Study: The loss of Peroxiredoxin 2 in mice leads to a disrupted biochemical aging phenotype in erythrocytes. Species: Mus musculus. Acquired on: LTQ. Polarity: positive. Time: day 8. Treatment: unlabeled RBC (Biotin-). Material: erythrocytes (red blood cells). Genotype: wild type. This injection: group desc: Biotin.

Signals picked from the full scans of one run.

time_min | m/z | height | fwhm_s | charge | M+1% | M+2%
2.57 | 199.0 | 4.8e4 | 51 | - | - | -
2.57 | 227.2 | 3.9e4 | 2 | - | - | -
2.57 | 228.1 | 2.2e4 | 3 | - | - | -
2.57 | 284.2 | 2.0e4 | 2 | - | - | -
2.57 | 177.0 | 1.6e4 | 23 | - | - | -
2.57 | 189.1 | 1.3e4 | 23 | - | - | -
2.57 | 283.1 | 1.2e4 | 17 | - | - | -
2.57 | 249.2 | 1.0e4 | 2 | - | - | -
2.57 | 258.1 | 9.0e3 | 7 | - | - | -
2.57 | 289.1 | 9.0e3 | 3 | - | - | -
2.57 | 274.1 | 8.1e3 | 2 | - | - | -
2.58 | 198.1 | 5.3e4 | 4 | - | - | -
2.58 | 179.1 | 2.2e4 | 8 | - | - | -
2.58 | 411.1 | 2.1e4 | 18 | - | - | -
2.58 | 219.1 | 1.8e4 | 3 | - | - | -
2.58 | 161.0 | 1.5e4 | 25 | - | - | -
2.58 | 233.2 | 1.3e4 | 7 | - | - | -
2.58 | 220.1 | 1.2e4 | 17 | - | - | -
2.58 | 116.2 | 1.1e4 | 24 | - | - | -
2.58 | 235.1 | 1.0e4 | 46 | - | - | -
2.58 | 311.2 | 7.7e3 | 10 | - | - | -
2.58 | 162.1 | 1.7e4 | 24 | - | - | -
2.59 | 192.1 | 3.4e4 | 2 | - | - | -
2.60 | 411.6 | 2.7e4 | 16 | - | - | -
2.60 | 190.1 | 2.3e4 | 7 | - | - | -
2.60 | 358.9 | 2.2e4 | 1 | - | - | -
2.60 | 300.1 | 2.2e4 | 5 | - | - | -
2.60 | 221.1 | 1.8e4 | 2 | - | - | -
2.60 | 229.1 | 1.6e4 | 11 | - | - | -
2.60 | 299.2 | 1.6e4 | 4 | - | - | -
2.60 | 360.0 | 1.5e4 | 2 | - | - | -
2.60 | 358.2 | 1.4e4 | 3 | - | - | -
2.60 | 272.1 | 9.5e3 | 23 | - | - | -
2.60 | 409.5 | 8.8e3 | 3 | - | - | -
2.60 | 305.0 | 7.4e3 | 2 | - | - | -
2.60 | 375.0 | 2.3e4 | 3 | 1 | 29 | 16
2.60 | 302.9 | 9.2e3 | 2 | - | - | -
2.61 | 301.9 | 2.4e4 | 3 | - | - | -
2.61 | 286.9 | 1.7e4 | 4 | - | - | -
2.61 | 438.8 | 1.4e4 | 4 | - | - | -
2.61 | 320.1 | 9.6e3 | 2 | - | - | -
2.62 | 622.9 | 6.5e4 | 2 | 1 | 25 | 8
2.62 | 384.5 | 4.5e4 | 2 | - | - | -
2.62 | 216.1 | 2.5e4 | 4 | - | - | -
2.62 | 453.9 | 1.6e4 | 2 | - | - | -
2.62 | 594.0 | 1.5e4 | 2 | - | - | -
2.62 | 408.4 | 1.4e4 | 3 | - | - | -
2.62 | 595.1 | 1.2e4 | 1 | - | - | -
2.62 | 591.7 | 1.1e4 | 3 | - | - | -
2.62 | 628.1 | 1.1e4 | 3 | 1 | 44 | -
2.62 | 298.1 | 1.1e4 | 4 | - | - | -
2.62 | 286.1 | 1.1e4 | 4 | - | - | -
2.62 | 467.8 | 8.5e3 | 2 | 1 | 49 | -
2.62 | 356.0 | 7.9e3 | 3 | - | - | -
2.62 | 244.9 | 4.9e4 | 3 | - | - | -
2.62 | 223.1 | 4.2e4 | 3 | - | - | -
2.62 | 244.0 | 4.0e4 | 3 | - | - | -
2.62 | 316.0 | 4.0e4 | 3 | 1 | 21 | -
2.62 | 774.7 | 3.8e4 | 2 | - | - | -
2.62 | 609.0 | 3.7e4 | 2 | 1 | 30 | -
2.62 | 422.1 | 3.4e4 | 2 | - | - | -
2.62 | 614.8 | 3.2e4 | 2 | 1 | 36 | -
2.62 | 574.0 | 2.6e4 | 2 | - | - | -
2.62 | 423.1 | 2.3e4 | 2 | 1 | 37 | -
2.62 | 616.9 | 2.3e4 | 2 | 1 | 26 | -
2.62 | 431.1 | 2.3e4 | 2 | 1 | 44 | -
2.62 | 456.2 | 2.2e4 | 2 | - | - | -
2.62 | 774.0 | 2.0e4 | 2 | - | - | -
2.62 | 575.1 | 1.8e4 | 2 | 1 | 29 | -
2.62 | 592.1 | 1.7e4 | 2 | - | - | -
2.62 | 433.1 | 1.6e4 | 2 | 1 | 21 | -
2.62 | 452.1 | 1.6e4 | 2 | - | - | -
2.62 | 611.1 | 1.6e4 | 3 | 1 | 43 | -
2.62 | 590.5 | 1.6e4 | 2 | - | - | -
2.62 | 601.0 | 1.5e4 | 2 | 1 | 52 | -
2.62 | 438.3 | 1.3e4 | 2 | - | - | -
2.62 | 603.5 | 1.1e4 | 2 | - | - | -
2.62 | 460.1 | 1.1e4 | 2 | - | - | -
2.62 | 428.3 | 1.0e4 | 2 | - | - | -
2.62 | 421.3 | 1.0e4 | 2 | - | - | -
2.62 | 274.0 | 9.8e3 | 2 | - | - | -
2.62 | 366.4 | 9.4e3 | 2 | - | - | -
2.62 | 425.1 | 9.2e3 | 2 | - | - | -
2.62 | 451.0 | 9.2e3 | 2 | - | - | -
2.62 | 604.1 | 9.1e3 | 3 | - | - | -
2.63 | 453.6 | 2.9e4 | 2 | - | - | -
2.63 | 407.0 | 2.6e4 | 3 | - | - | -
2.63 | 413.2 | 1.1e4 | 2 | - | - | -
2.63 | 594.6 | 9.9e3 | 1 | - | - | -
2.63 | 319.1 | 8.2e3 | 4 | - | - | -
2.63 | 429.1 | 8.0e3 | 3 | 1 | 38 | -
2.63 | 427.4 | 7.8e3 | 3 | - | - | -
2.64 | 183.1 | 2.4e4 | 29 | - | - | -
2.64 | 315.1 | 1.6e4 | 4 | - | - | -
2.64 | 301.0 | 1.4e4 | 5 | - | - | -
2.64 | 180.2 | 5.6e4 | 6 | - | - | -
2.65 | 401.4 | 1.1e4 | 6 | - | - | -
2.67 | 268.1 | 2.2e4 | 3 | - | - | -
2.67 | 411.9 | 1.8e4 | 3 | - | - | -
2.67 | 122.3 | 9.3e3 | 26 | - | - | -
2.67 | 236.1 | 7.4e3 | 4 | - | - | -
2.67 | 164.1 | 2.7e4 | 6 | - | - | -
2.67 | 121.1 | 2.6e4 | 5 | - | - | -
2.67 | 323.3 | 1.7e4 | 30 | - | - | -
2.67 | 410.4 | 1.6e4 | 8 | - | - | -
2.67 | 273.1 | 1.1e4 | 4 | - | - | -
2.68 | 344.2 | 5.7e4 | 2 | 1 | 16 | -
2.68 | 412.5 | 1.3e4 | 5 | - | - | -
2.68 | 216.2 | 1.3e4 | 5 | - | - | -
2.68 | 295.1 | 1.1e4 | 4 | - | - | -
2.69 | 357.4 | 1.8e4 | 2 | - | - | -
2.69 | 258.1 | 1.5e4 | 3 | - | - | -
2.69 | 189.1 | 1.4e4 | 6 | - | - | -
2.70 | 363.2 | 2.3e4 | 2 | - | - | -
2.70 | 341.1 | 9.8e3 | 2 | - | - | -
2.70 | 221.0 | 9.5e3 | 3 | - | - | -
2.70 | 247.1 | 7.6e3 | 5 | - | - | -
2.70 | 155.1 | 2.4e4 | 32 | - | - | -
2.70 | 372.2 | 1.7e4 | 2 | - | - | -
2.70 | 144.2 | 9.6e3 | 6 | - | - | -
2.70 | 257.1 | 8.6e3 | 6 | - | - | -
2.71 | 411.2 | 2.7e4 | 13 | - | - | -
2.71 | 418.4 | 1.1e4 | 4 | - | - | -
2.72 | 158.2 | 1.6e4 | 8 | - | - | -
2.72 | 156.1 | 2.0e4 | 3 | - | - | -
2.72 | 345.9 | 1.1e4 | 4 | - | - | -
2.73 | 595.8 | 4.6e4 | 4 | 1 | 40 | -
2.73 | 379.9 | 1.5e4 | 3 | - | - | -
2.73 | 415.1 | 1.2e4 | 3 | - | - | -
2.73 | 322.1 | 9.2e3 | 3 | - | - | -
2.73 | 439.2 | 8.2e3 | 3 | - | - | -
2.73 | 335.9 | 7.6e3 | 3 | - | - | -
2.74 | 222.0 | 2.9e4 | 3 | - | - | -
2.74 | 368.0 | 2.8e4 | 2 | - | - | -
2.74 | 308.0 | 2.6e4 | 2 | - | - | -
2.74 | 498.0 | 2.4e4 | 2 | 1 | 33 | -
2.74 | 653.9 | 1.8e4 | 3 | - | - | -
2.74 | 638.2 | 1.5e4 | 2 | - | - | -
2.74 | 349.0 | 1.2e4 | 3 | - | - | -
2.74 | 348.0 | 1.1e4 | 5 | - | - | -
2.74 | 805.6 | 1.0e4 | 4 | - | - | -
2.74 | 332.8 | 9.5e3 | 3 | - | - | -
2.74 | 282.2 | 9.2e3 | 11 | - | - | -
2.74 | 564.9 | 8.3e3 | 4 | - | - | -
2.74 | 522.9 | 8.2e3 | 3 | - | - | -
2.75 | 596.1 | 4.9e4 | 2 | - | - | -
2.75 | 477.7 | 2.8e4 | 2 | - | - | -
2.75 | 315.1 | 2.7e4 | 2 | - | - | -
2.75 | 416.2 | 1.8e4 | 4 | - | - | -
2.75 | 853.5 | 1.8e4 | 2 | 1 | 47 | -
2.75 | 334.0 | 1.4e4 | 3 | - | - | -
2.75 | 665.8 | 1.3e4 | 5 | - | - | -
2.75 | 261.0 | 1.3e4 | 3 | - | - | -
2.75 | 454.7 | 1.2e4 | 3 | - | - | -
2.75 | 356.0 | 1.2e4 | 3 | - | - | -
2.75 | 851.0 | 1.1e4 | 2 | - | - | -
2.75 | 420.2 | 1.1e4 | 3 | - | - | -
2.75 | 511.9 | 1.1e4 | 3 | - | - | -
2.75 | 386.9 | 9.4e3 | 3 | - | - | -
2.75 | 125.2 | 8.9e3 | 20 | - | - | -
2.75 | 425.3 | 8.5e3 | 3 | - | - | -
2.75 | 259.8 | 3.6e4 | 3 | - | - | -
2.75 | 330.8 | 2.4e4 | 3 | - | - | -
2.75 | 317.1 | 1.4e4 | 3 | - | - | -
2.75 | 369.9 | 1.4e4 | 2 | - | - | -
2.75 | 385.6 | 1.2e4 | 2 | - | - | -
2.75 | 366.9 | 1.0e4 | 4 | - | - | -
2.75 | 597.7 | 1.0e4 | 4 | - | - | -
2.75 | 500.9 | 1.0e4 | 3 | - | - | -
2.75 | 310.1 | 8.2e3 | 6 | - | - | -
2.75 | 288.1 | 8.0e3 | 15 | - | - | -
2.75 | 264.2 | 7.5e3 | 4 | - | - | -
2.76 | 278.3 | 1.3e4 | 17 | - | - | -
2.76 | 332.0 | 1.2e4 | 3 | - | - | -
2.76 | 225.1 | 1.1e4 | 13 | - | - | -
2.76 | 389.9 | 9.9e3 | 2 | - | - | -
2.77 | 124.1 | 6.0e4 | 25 | - | - | -
2.77 | 313.0 | 1.8e4 | 3 | - | - | -
2.77 | 192.1 | 1.3e4 | 12 | - | - | -
2.77 | 119.1 | 1.2e4 | 11 | - | - | -
2.77 | 154.2 | 8.4e3 | 25 | - | - | -
2.77 | 238.0 | 7.5e3 | 6 | - | - | -
2.77 | 426.1 | 9.9e3 | 8 | - | - | -
2.77 | 453.8 | 9.9e3 | 2 | - | - | -
2.77 | 328.2 | 9.7e3 | 2 | - | - | -
2.78 | 280.1 | 9.5e3 | 11 | - | - | -
2.79 | 329.9 | 1.4e4 | 11 | - | - | -
2.79 | 304.1 | 8.6e3 | 10 | - | - | -
2.79 | 430.3 | 4.7e4 | 2 | 1 | 22 | 7
2.79 | 188.1 | 2.7e4 | 12 | - | - | -
2.79 | 189.1 | 1.5e4 | 12 | - | - | -
2.80 | 459.0 | 9.0e3 | 1 | - | - | -
2.80 | 413.2 | 9.0e3 | 6 | - | - | -
2.81 | 252.1 | 3.9e4 | 2 | 1 | 22 | -
2.81 | 257.1 | 3.1e4 | 2 | - | - | -
2.81 | 270.1 | 1.7e4 | 2 | - | - | -
2.82 | 560.2 | 1.5e4 | 3 | 1 | 37 | 12
2.82 | 500.0 | 1.4e4 | 3 | 1 | 41 | 24
2.82 | 409.6 | 9.9e3 | 1 | - | - | -
2.82 | 195.1 | 5.3e4 | 13 | - | - | -
